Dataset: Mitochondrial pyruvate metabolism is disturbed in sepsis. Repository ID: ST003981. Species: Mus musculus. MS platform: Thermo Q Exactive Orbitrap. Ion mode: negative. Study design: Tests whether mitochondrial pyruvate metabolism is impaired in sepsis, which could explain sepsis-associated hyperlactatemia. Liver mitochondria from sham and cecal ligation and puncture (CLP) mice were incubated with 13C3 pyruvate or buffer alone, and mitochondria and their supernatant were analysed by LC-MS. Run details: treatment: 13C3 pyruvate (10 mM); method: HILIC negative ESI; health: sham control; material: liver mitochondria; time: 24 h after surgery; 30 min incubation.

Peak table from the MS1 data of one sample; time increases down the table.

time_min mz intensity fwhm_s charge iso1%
5.31 121.029 1.2e6 5 - -
5.31 90.019 1.1e6 5 - -
5.31 534.074 7.7e5 56 - -
5.31 93.972 5.9e5 6 - -
5.32 533.077 8.6e5 61 - -
5.33 307.988 1.4e7 6 - -
5.34 156.103 3.5e6 7 - -
5.34 155.001 1.8e6 3 - -
5.35 79.957 1.2e7 13 - -
5.35 208.070 5.6e6 9 - -
5.35 208.071 2.8e6 2 - -
5.35 113.024 1.9e6 6 - -
5.35 115.920 1.3e6 15 - -
5.35 134.894 1.1e6 59 - -
5.35 208.076 1.0e6 7 1 11
5.35 208.033 9.8e5 21 - -
5.35 177.040 7.1e5 18 - -
5.36 235.973 7.5e6 5 - -
5.36 101.024 2.2e6 9 - -
5.36 119.035 1.7e6 4 - -
5.37 208.073 1.3e6 5 - -
5.39 75.009 1.4e6 5 - -
5.39 93.972 5.5e5 3 - -
5.40 234.975 8.4e6 11 - -
5.40 290.066 5.3e6 60 - -
5.40 211.063 2.7e6 4 - -
5.40 618.345 6.9e5 85 - -
5.41 155.001 1.9e6 4 - -
5.41 386.020 1.7e6 85 - -
5.41 417.121 5.3e5 24 - -
5.42 384.024 3.7e6 88 - -
5.43 122.025 1.4e6 11 - -
5.44 235.973 7.4e6 3 - -
5.44 161.045 4.6e6 31 - -
5.44 119.035 1.9e6 4 1 7
5.44 208.143 6.2e5 5 - -
5.45 94.030 1.5e6 21 - -
5.45 90.019 1.2e6 7 - -
5.47 101.024 2.3e6 6 - -
5.47 208.095 8.0e5 10 - -
5.47 207.985 6.5e5 5 - -
5.48 155.002 2.1e6 6 - -
5.48 93.972 7.0e5 5 - -
5.50 235.973 7.2e6 4 - -
5.51 211.063 2.7e6 17 - -
5.51 115.920 1.2e6 4 - -
5.51 208.075 1.1e6 2 - -
5.51 562.283 5.7e5 54 - -
5.52 79.957 9.0e6 2 - -
5.52 357.998 9.9e5 73 1 14
5.53 208.033 7.4e5 15 - -
5.53 115.040 1.1e6 6 - -
5.53 208.077 9.2e5 3 - -
5.54 113.024 1.9e6 9 - -
5.54 208.090 4.5e5 5 - -
5.55 207.985 6.0e5 4 - -
5.57 208.096 6.0e5 13 - -
5.59 234.975 8.8e6 5 - -
5.59 156.012 1.8e6 8 1 7
5.60 208.144 5.4e5 11 - -
5.61 578.278 2.7e6 61 1 23
5.61 208.078 5.5e5 10 - -
5.62 503.227 4.8e5 40 - -
5.64 79.957 6.4e6 2 - -
5.65 467.026 4.5e5 16 - -
5.68 99.009 9.1e5 4 - -
5.70 290.066 5.6e6 23 1 10
5.70 475.160 5.8e5 39 - -
5.71 235.973 9.3e6 13 - -
5.71 276.051 1.1e6 27 - -
5.72 141.017 1.0e7 18 - -
5.73 116.928 8.2e6 11 - -
5.73 304.051 6.3e5 18 - -
5.76 113.024 2.4e6 10 - -
5.76 141.017 1.4e7 8 - -
5.76 236.970 5.0e6 12 - -
5.79 116.928 1.3e7 7 - -
5.82 234.975 1.3e7 13 - -
5.83 115.921 3.0e6 15 - -
5.83 214.070 8.4e5 275 - -
5.96 113.024 2.2e6 26 - -
5.98 116.928 1.4e7 28 - -
5.98 115.921 3.2e6 14 - -
5.98 156.012 1.9e6 80 1 6
5.99 234.975 1.2e7 18 - -
5.99 164.071 4.1e6 25 1 9
5.99 194.905 6.6e5 23 - -
6.01 161.045 4.3e6 22 - -
6.07 114.056 3.0e6 182 - -
6.14 141.017 1.4e7 2 - -
6.18 115.921 3.0e6 4 - -
6.18 187.108 2.4e6 13 1 9
6.19 201.124 8.0e6 15 1 10
6.19 156.103 5.1e6 55 - -
6.19 231.134 4.5e6 15 1 10
6.19 281.113 7.4e5 15 1 14
6.20 141.017 1.5e7 6 - -
6.22 258.145 5.3e5 15 - -
6.24 217.119 2.2e6 14 - -
6.24 389.094 5.1e5 15 - -
